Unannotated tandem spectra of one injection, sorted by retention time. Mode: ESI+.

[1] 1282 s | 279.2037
major [30-100%] at m/z 149.1147, 219.1039.
moderate [10-30%] at m/z 201.1857, 204.9688, 205.1680, 223.1662.
minor [0-10%] at m/z 215.1481, 260.2420, 261.2488.

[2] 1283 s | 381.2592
major [30-100%] at m/z 215.2025, 225.1954, 243.1467, 261.1883, 275.1956.
moderate [10-30%] at m/z 181.1788, 197.1684, 199.1283, 201.1607, 205.2466, 247.1658.
minor [0-10%] at m/z 161.1945, 163.1612, 171.1680, 173.2040, 175.0254, 179.1444, 183.2125, 187.1293, 219.1985, 221.1459, 229.2130, 233.1623, 293.2079, 293.9975, 363.3232, 364.1400, 365.2700.

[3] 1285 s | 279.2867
major [30-100%] at m/z 149.1236, 219.1356.
moderate [10-30%] at m/z 201.1618, 205.1747.
minor [0-10%] at m/z 167.1371, 173.1483, 189.1331, 215.2110, 237.0234, 243.2998, 254.9296.

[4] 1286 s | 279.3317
major [30-100%] at m/z 149.1282, 219.1344.
moderate [10-30%] at m/z 201.1433, 205.0879.
minor [0-10%] at m/z 223.0547, 237.2109, 261.0931, 263.2420.

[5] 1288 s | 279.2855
major [30-100%] at m/z 149.1423, 219.1392.
moderate [10-30%] at m/z 201.1667, 205.1405.
minor [0-10%] at m/z 167.0775, 179.2107, 193.2419, 243.1806.

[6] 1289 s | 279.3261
major [30-100%] at m/z 149.0953, 205.1107, 219.1421.
minor [0-10%] at m/z 173.0961, 177.0858, 201.1946, 261.1829.

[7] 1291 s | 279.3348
major [30-100%] at m/z 149.0815, 205.1252, 219.1185.
moderate [10-30%] at m/z 201.1548.
minor [0-10%] at m/z 210.9606, 215.2154, 220.1171, 221.0545, 222.2107, 223.0857.

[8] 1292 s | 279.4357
major [30-100%] at m/z 149.1542, 219.1283.
moderate [10-30%] at m/z 205.1474.
minor [0-10%] at m/z 167.1188, 201.1012, 261.1311.

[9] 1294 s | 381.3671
major [30-100%] at m/z 215.2232, 225.1824, 243.1727, 261.1838.
moderate [10-30%] at m/z 169.1794, 179.1215, 181.1187, 195.1007, 201.2043, 247.1926, 275.2083, 279.2560, 293.2736.
minor [0-10%] at m/z 129.1582, 135.1795, 155.1794, 161.1152, 163.1404, 187.1921, 189.2101, 197.1600, 199.2147, 205.2343, 214.9173, 219.1400, 229.1532, 233.1810, 321.1187.

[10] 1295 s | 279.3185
major [30-100%] at m/z 149.0487, 205.1180, 219.1405.
moderate [10-30%] at m/z 201.0843.
minor [0-10%] at m/z 167.0626, 203.9608, 221.0544, 222.9608, 225.2167, 247.2733.

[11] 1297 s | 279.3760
major [30-100%] at m/z 149.1254, 219.1378.
moderate [10-30%] at m/z 201.1427, 205.1436.
minor [0-10%] at m/z 165.1793, 171.2106, 251.0231, 261.2142.

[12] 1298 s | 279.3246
major [30-100%] at m/z 149.1366, 219.1343.
moderate [10-30%] at m/z 201.1803, 205.0996.
minor [0-10%] at m/z 133.0540, 261.1664.

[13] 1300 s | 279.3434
major [30-100%] at m/z 149.1247, 201.0965, 205.1197, 219.1287.
minor [0-10%] at m/z 161.1479, 234.1214, 243.1794, 261.0552.

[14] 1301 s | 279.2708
major [30-100%] at m/z 149.0885, 219.1234.
moderate [10-30%] at m/z 201.1321, 205.1945.
minor [0-10%] at m/z 191.0233, 233.1481, 261.0629.

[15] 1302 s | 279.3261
major [30-100%] at m/z 149.0779, 205.0886, 219.1492.
moderate [10-30%] at m/z 201.1565.
minor [0-10%] at m/z 223.1983, 237.1794.

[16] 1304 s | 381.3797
major [30-100%] at m/z 181.1605, 197.1288, 215.1781, 225.1540, 243.1796, 261.1889.
moderate [10-30%] at m/z 128.1468, 157.1774, 161.1598, 163.1642, 165.1905, 169.2009, 171.1826, 179.1178, 187.1690, 201.1468, 247.2712, 275.2509, 293.2415.
minor [0-10%] at m/z 143.1433, 184.1947, 199.2330, 203.1795, 205.1551, 217.1450, 219.1734, 229.2092, 363.1838.

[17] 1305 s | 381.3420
major [30-100%] at m/z 215.1677, 225.1916, 243.1413, 261.1972, 275.2506.
moderate [10-30%] at m/z 173.2090, 179.1925, 181.1422, 187.2354, 189.1830, 197.1441, 199.1900, 201.1980, 229.1957, 247.2384, 293.2434.
minor [0-10%] at m/z 143.1791, 159.2003, 161.1475, 163.1821, 205.1748, 207.2157, 217.2148, 221.1692, 233.1589, 279.1855, 349.2272, 363.2901.

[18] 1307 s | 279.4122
major [30-100%] at m/z 149.1233, 219.1301.
moderate [10-30%] at m/z 201.0434, 205.1794.
minor [0-10%] at m/z 215.1169, 242.7419, 243.1794, 251.1801, 261.2621.

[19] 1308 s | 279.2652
major [30-100%] at m/z 149.1205, 205.1581, 219.1536.
minor [0-10%] at m/z 200.9737, 223.1477, 229.1482, 247.0858, 261.2551.

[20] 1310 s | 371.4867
major [30-100%] at m/z 129.1665, 147.1640, 259.2034.
minor [0-10%] at m/z 235.8982, 241.2032, 247.1860, 283.3045, 301.2424, 312.0233, 342.9296, 353.3633, 355.1561.

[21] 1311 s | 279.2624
major [30-100%] at m/z 149.1534, 205.1227, 219.1211.
moderate [10-30%] at m/z 201.1145.
minor [0-10%] at m/z 109.1441, 167.1129, 187.1170, 215.1882, 261.2254.

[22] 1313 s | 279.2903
major [30-100%] at m/z 149.1014, 219.1503.
moderate [10-30%] at m/z 205.1424.
minor [0-10%] at m/z 201.1235.

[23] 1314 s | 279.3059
major [30-100%] at m/z 149.1134, 205.0780, 219.1571.
moderate [10-30%] at m/z 201.1328.
minor [0-10%] at m/z 167.0546, 173.2107, 185.0859, 215.2418, 242.8352, 243.1499, 260.2420.

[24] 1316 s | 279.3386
major [30-100%] at m/z 149.1200, 205.1277, 219.1148.
moderate [10-30%] at m/z 201.0730.
minor [0-10%] at m/z 187.2417, 223.2105.

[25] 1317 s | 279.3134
major [30-100%] at m/z 149.1457, 219.1484.
moderate [10-30%] at m/z 205.1228.
minor [0-10%] at m/z 201.1667, 220.0635, 243.2105, 261.1633.

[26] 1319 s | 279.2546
major [30-100%] at m/z 149.1310, 219.1275.
moderate [10-30%] at m/z 205.1286.
minor [0-10%] at m/z 167.0545, 201.1423, 250.9921, 261.0544.

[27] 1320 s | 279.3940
major [30-100%] at m/z 149.1347, 205.0785, 219.0982.
moderate [10-30%] at m/z 201.1187.
minor [0-10%] at m/z 167.1480, 223.2456, 261.2445.

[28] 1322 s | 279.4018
major [30-100%] at m/z 149.0800, 219.1244.
moderate [10-30%] at m/z 201.1161, 205.0352.
minor [0-10%] at m/z 167.1168, 173.0234, 205.2323, 223.1695, 261.3044, 262.1171.

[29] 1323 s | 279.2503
major [30-100%] at m/z 149.1273, 219.1093.
moderate [10-30%] at m/z 205.1475.
minor [0-10%] at m/z 166.9750, 189.1794, 201.0578, 235.2107, 261.2101.

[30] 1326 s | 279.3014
major [30-100%] at m/z 149.0788, 205.1479, 219.1224.
moderate [10-30%] at m/z 201.1533.
minor [0-10%] at m/z 177.2100, 211.9919, 237.2729, 237.9917.

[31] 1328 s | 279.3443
major [30-100%] at m/z 149.1189, 219.1313.
moderate [10-30%] at m/z 201.1197, 205.1790.
minor [0-10%] at m/z 121.1172, 238.0858, 255.8357, 261.2139.

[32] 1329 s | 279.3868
major [30-100%] at m/z 149.1733, 205.1196, 219.1143.
moderate [10-30%] at m/z 201.1221.
minor [0-10%] at m/z 173.1168, 215.2523, 220.1169, 237.1245, 261.1086.

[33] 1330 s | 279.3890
major [30-100%] at m/z 149.1212, 205.1376, 219.1284.
moderate [10-30%] at m/z 201.1184, 243.1799.
minor [0-10%] at m/z 166.1504, 167.1168, 173.1480, 193.1793, 202.1480, 221.0231.

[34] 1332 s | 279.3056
major [30-100%] at m/z 149.1314, 219.1227.
moderate [10-30%] at m/z 205.1226.
minor [0-10%] at m/z 181.8982, 201.1800, 205.2405, 233.1169, 243.1359, 243.8670, 260.0546.

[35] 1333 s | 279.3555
major [30-100%] at m/z 219.1329.
moderate [10-30%] at m/z 149.1561, 201.0648, 205.1154.
minor [0-10%] at m/z 157.0546, 223.1480, 235.1482, 260.3046.

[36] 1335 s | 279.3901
major [30-100%] at m/z 149.1399, 205.1633, 219.1265.
moderate [10-30%] at m/z 201.1283, 204.8947.
minor [0-10%] at m/z 129.0856, 167.1422, 225.0543.

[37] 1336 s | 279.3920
major [30-100%] at m/z 149.1117, 205.1264, 219.1405.
moderate [10-30%] at m/z 223.2080, 261.1301.
minor [0-10%] at m/z 200.9652, 201.2229.

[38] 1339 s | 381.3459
major [30-100%] at m/z 181.1420, 197.1728, 201.1920, 215.1498, 225.1775, 243.1939, 261.2488.
moderate [10-30%] at m/z 149.1438, 161.2015, 169.1929, 173.1687, 179.1948, 187.1903, 199.1193, 207.1469, 233.1881, 247.1721, 275.2185, 279.2035, 293.1732.
minor [0-10%] at m/z 141.1390, 171.0934, 183.1275, 185.1792, 189.0600, 193.1788, 200.1446, 217.1812.

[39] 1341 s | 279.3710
major [30-100%] at m/z 149.0992, 219.1596.
moderate [10-30%] at m/z 201.1404, 205.0870, 223.1425.
minor [0-10%] at m/z 167.0540, 196.1794, 203.8044, 247.0545, 261.2105.

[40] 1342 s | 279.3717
major [30-100%] at m/z 219.1594.
moderate [10-30%] at m/z 149.1155, 201.1095, 205.0922.
minor [0-10%] at m/z 191.1792, 214.9608, 223.1833, 261.0856.

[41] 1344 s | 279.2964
major [30-100%] at m/z 149.1082, 219.1118.
moderate [10-30%] at m/z 201.1557, 205.0621, 222.2335.
minor [0-10%] at m/z 191.1617, 221.1292.

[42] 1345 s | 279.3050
major [30-100%] at m/z 149.0861, 219.1501.
moderate [10-30%] at m/z 201.1511, 205.0975.
minor [0-10%] at m/z 215.1794, 221.2416, 222.0859, 223.2536, 243.0834, 261.2427.

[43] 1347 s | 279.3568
major [30-100%] at m/z 149.0763, 219.1248.
moderate [10-30%] at m/z 205.1353.
minor [0-10%] at m/z 167.0858, 191.2081, 201.1231, 204.8084, 220.1165, 222.0813, 223.1302, 243.1169, 251.1169.

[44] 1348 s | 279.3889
major [30-100%] at m/z 149.1479, 219.1252.
moderate [10-30%] at m/z 201.1537, 205.0944.
minor [0-10%] at m/z 167.0856, 183.0232, 225.1453, 237.1792.

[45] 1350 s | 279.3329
major [30-100%] at m/z 149.1399, 219.1213.
moderate [10-30%] at m/z 201.0963, 205.1337.
minor [0-10%] at m/z 147.1792, 222.1848, 243.1644, 261.2108.

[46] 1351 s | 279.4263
major [30-100%] at m/z 149.1268, 219.1454.
moderate [10-30%] at m/z 201.1514, 205.1555.
minor [0-10%] at m/z 261.2610.

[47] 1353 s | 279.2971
major [30-100%] at m/z 149.1106, 219.1304.
moderate [10-30%] at m/z 201.1288, 205.1221.
minor [0-10%] at m/z 215.1171, 222.8691, 233.1172, 273.8982.

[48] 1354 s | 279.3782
major [30-100%] at m/z 149.0828, 219.1586.
moderate [10-30%] at m/z 205.1315.
minor [0-10%] at m/z 119.1480, 200.2109, 237.2420.

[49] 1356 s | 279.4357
major [30-100%] at m/z 149.1454, 219.1233.
moderate [10-30%] at m/z 201.1364, 205.1775, 223.2113.
minor [0-10%] at m/z 137.1171, 150.1480, 191.1483, 220.0854, 220.9605, 233.2106, 261.2419, 264.3044.

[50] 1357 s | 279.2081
major [30-100%] at m/z 149.1549, 219.1123.
moderate [10-30%] at m/z 201.1521, 205.0758, 223.1798.
minor [0-10%] at m/z 167.2105, 191.0855, 210.9607, 215.1796, 221.1792, 243.1548, 261.3041.

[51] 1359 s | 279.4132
major [30-100%] at m/z 149.1166, 219.1238.
moderate [10-30%] at m/z 201.0912, 205.1181.
minor [0-10%] at m/z 197.0858, 201.1741, 243.2420, 262.1478.

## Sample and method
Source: Chlosyne lacinia
Extract: methanol:water 7:3
Method: positive mode, ion trap
Material: pupae
Dataset: C.lacinia e T. diversifolia
